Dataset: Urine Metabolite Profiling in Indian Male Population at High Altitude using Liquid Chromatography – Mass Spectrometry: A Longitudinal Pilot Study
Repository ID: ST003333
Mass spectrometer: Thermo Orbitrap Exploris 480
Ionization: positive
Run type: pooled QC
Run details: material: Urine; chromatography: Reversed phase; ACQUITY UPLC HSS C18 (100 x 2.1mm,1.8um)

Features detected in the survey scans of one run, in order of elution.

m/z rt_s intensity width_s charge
129.066 602 2.5e6 18 -
331.267 604 3.0e6 23 1
568.530 606 4.4e6 4 1
101.071 607 1.2e7 16 -
102.128 609 2.0e7 7 -
166.098 609 3.1e6 10 -
568.566 610 3.7e6 5 1
494.566 612 1.7e7 4 1
384.347 613 2.0e7 5 1
406.329 613 2.0e7 5 1
338.342 613 1.9e7 5 1
429.405 613 1.5e7 5 1
497.406 613 1.3e7 5 1
102.128 616 1.8e7 9 -
628.195 616 1.7e7 6 1
227.125 617 5.5e6 19 1
136.048 619 1.7e7 4 1
381.298 619 3.9e6 4 1
102.128 622 2.3e7 8 -
143.082 624 4.7e6 231 -
124.087 627 1.3e7 5 -
504.360 628 3.5e6 5 1
166.098 629 3.4e6 67 -
330.264 631 1.5e7 59 -
596.561 631 2.4e6 6 1
522.597 632 6.1e6 14 1
302.233 632 2.7e6 46 -
124.087 633 1.6e7 10 -
102.128 636 2.1e7 6 -
702.213 638 9.1e6 6 1
723.143 638 2.7e6 5 1
707.169 639 2.4e6 5 1
102.128 640 2.2e7 9 -
101.071 640 1.1e7 11 -
124.087 643 1.6e7 9 -
102.128 645 2.3e7 8 -
124.087 648 1.9e7 13 -
610.613 656 2.5e6 9 1
101.071 658 1.1e7 16 -
122.096 658 2.5e6 3 -
136.048 659 7.4e6 20 -
111.092 661 6.5e6 4 -
797.161 663 3.7e6 5 1
776.232 663 3.0e6 6 1
781.187 663 3.0e6 6 1
136.048 665 8.8e6 5 -
550.629 665 3.3e6 10 1
101.071 667 1.0e7 4 -
338.342 667 8.9e6 6 1
122.096 667 2.4e6 8 -
122.096 678 2.5e6 11 -
136.048 679 1.3e7 17 -
227.125 680 4.2e6 31 -
124.087 681 1.4e7 6 -
101.071 685 1.1e7 13 -
122.096 686 2.8e6 5 -
536.166 687 3.3e6 5 1
136.048 688 1.3e7 6 -
124.087 688 1.1e7 5 -
122.096 689 2.6e6 7 -
871.180 693 4.0e6 6 1
855.206 693 3.0e6 6 1
122.096 699 2.5e6 8 -
152.022 703 2.7e6 51 -
136.048 709 1.6e7 22 -
124.087 709 1.4e7 16 -
227.125 709 4.0e6 5 -
124.087 714 8.3e6 9 -
101.071 717 1.1e7 25 -
136.048 718 1.6e7 6 -
610.184 722 8.4e6 7 1
122.096 726 2.7e6 6 -
139.988 728 2.5e6 15 -
124.087 730 1.2e7 11 -
101.071 731 1.1e7 9 -
122.096 732 3.0e6 11 -
945.199 733 2.8e6 7 1
136.048 734 1.7e7 4 -
184.986 734 2.5e6 103 -
685.435 735 1.4e7 6 1
776.512 735 8.0e6 6 1
708.511 735 7.8e6 7 1
701.409 735 4.5e6 6 1
152.022 736 3.0e6 37 -
136.048 738 1.7e7 6 -
124.087 738 1.4e7 21 -
122.096 742 2.6e6 7 -
136.048 743 1.9e7 10 -
101.071 743 1.1e7 7 -
101.071 745 1.2e7 5 -
124.087 748 6.9e6 6 -
122.096 751 2.8e6 12 -
101.071 752 1.0e7 6 -
101.071 756 1.1e7 8 -
136.048 758 1.8e7 4 -
124.087 767 1.2e7 13 -
122.096 767 2.9e6 9 -
101.071 771 1.2e7 9 -
136.048 772 1.9e7 4 -
124.087 774 1.3e7 14 -
136.048 775 2.0e7 12 -
152.022 775 3.1e6 58 -
122.096 777 2.9e6 10 -
184.986 781 2.8e6 41 -
101.071 782 1.1e7 7 -
122.096 791 3.0e6 16 -
101.071 795 1.1e7 7 -
101.071 797 1.2e7 14 -
136.048 800 2.1e7 10 -
184.986 800 2.9e6 22 -
124.087 801 1.1e7 10 -
101.071 808 1.2e7 12 -
124.087 808 9.8e6 7 -
101.071 812 1.2e7 7 -
122.096 812 2.8e6 20 -
122.096 815 2.7e6 4 -
139.988 819 3.5e6 30 -
122.096 820 3.0e6 9 -
152.022 820 2.8e6 9 -
124.087 821 1.3e7 24 -
207.110 824 2.8e6 174 -
101.071 830 1.2e7 5 -
152.022 832 2.9e6 15 -
136.048 833 1.8e7 4 -
136.048 839 2.1e7 29 -
122.096 840 2.9e6 7 -
136.048 843 2.1e7 5 -
122.096 844 3.9e6 5 -
144.982 846 2.2e7 4 1
111.020 846 2.2e7 3 -
304.894 846 1.6e7 4 -
118.086 846 9.3e6 3 -
112.018 846 8.3e6 3 -
130.061 846 8.1e6 3 -
166.097 846 7.8e6 4 1
306.894 846 6.3e6 3 -
121.966 846 5.3e6 4 -
165.113 846 5.1e6 4 -
178.123 846 3.5e6 4 -
100.510 846 3.4e6 3 -
217.105 846 3.2e6 4 -
261.131 846 2.5e6 4 -
160.964 847 2.2e7 8 1
125.986 847 2.2e7 4 -
119.523 847 1.8e7 4 -
100.526 847 1.5e7 3 -
167.013 847 1.1e7 3 -
115.964 847 1.0e7 4 -
186.981 847 9.1e6 5 -
111.537 847 8.6e6 3 -
144.992 847 8.3e6 4 -
287.889 847 7.9e6 4 -
108.513 847 7.4e6 11 -
165.983 847 7.3e6 5 -
100.029 847 6.8e6 3 -
111.522 847 6.7e6 4 -
155.985 847 6.3e6 6 -
169.977 847 6.0e6 6 -
186.019 847 5.4e6 3 -
131.974 847 5.2e6 11 -
111.968 847 4.9e6 6 -
138.995 847 4.8e6 4 -
159.969 847 4.4e6 4 -
179.985 847 4.2e6 6 -
131.533 847 4.2e6 4 -
122.964 847 3.9e6 3 -
195.993 847 3.9e6 4 -
113.017 847 3.9e6 4 -
117.959 847 3.8e6 3 -
223.988 847 3.8e6 5 -
126.972 847 3.4e6 4 -
178.975 847 3.4e6 14 -
140.996 847 3.3e6 5 -
112.967 847 3.1e6 3 -
132.969 847 3.0e6 8 -
121.040 847 2.9e6 3 -
116.972 847 2.6e6 5 -
200.972 847 2.6e6 5 -
143.981 847 2.6e6 4 -
174.957 847 2.5e6 5 -
129.026 847 2.5e6 3 -
158.986 847 2.5e6 4 -
165.991 847 2.5e6 4 -
180.066 848 1.0e7 15 -
128.951 848 9.3e6 7 -
172.956 848 8.6e6 10 -
129.066 848 7.6e6 7 -
105.033 848 6.6e6 7 -
130.050 848 5.8e6 34 -
158.962 848 4.7e6 22 1
782.569 848 4.3e6 6 1
174.953 848 2.8e6 11 -
125.071 850 5.9e6 30 1
191.962 852 6.1e6 20 -
144.102 856 2.9e6 16 -
105.033 857 5.9e6 6 -
104.071 858 4.4e6 16 -
113.964 858 1.8e7 5 -
105.033 862 6.6e6 9 -
180.066 871 1.1e7 13 -
104.071 871 5.1e6 12 -
105.033 875 8.6e6 10 -
104.071 877 5.7e6 6 -
180.065 878 1.4e7 7 -
144.102 880 3.1e6 81 -
104.071 881 6.4e6 11 -
105.033 885 1.2e7 12 -
180.065 887 1.6e7 9 -
180.065 892 1.8e7 5 -
114.065 894 2.8e6 6 -
180.065 897 1.9e7 10 -
105.033 897 1.3e7 12 -
127.039 900 2.5e6 113 -
211.108 901 8.2e6 112 -
153.066 901 6.8e6 109 -
121.072 901 4.9e6 33 -
130.050 902 7.2e6 13 -
105.033 905 1.3e7 13 -
141.959 905 3.0e6 26 -
130.050 906 6.9e6 5 -
121.072 912 4.8e6 22 -
105.033 915 1.3e7 17 -
180.065 916 1.9e7 20 -
130.050 919 7.4e6 28 -
104.071 926 5.4e6 5 -
104.071 930 5.3e6 7 -
121.072 930 4.6e6 22 -
105.033 932 1.2e7 7 -
180.065 933 1.7e7 6 -
180.065 939 1.6e7 12 -
115.070 939 5.4e6 5 -
118.086 944 5.0e6 12 -
105.033 948 1.1e7 5 -
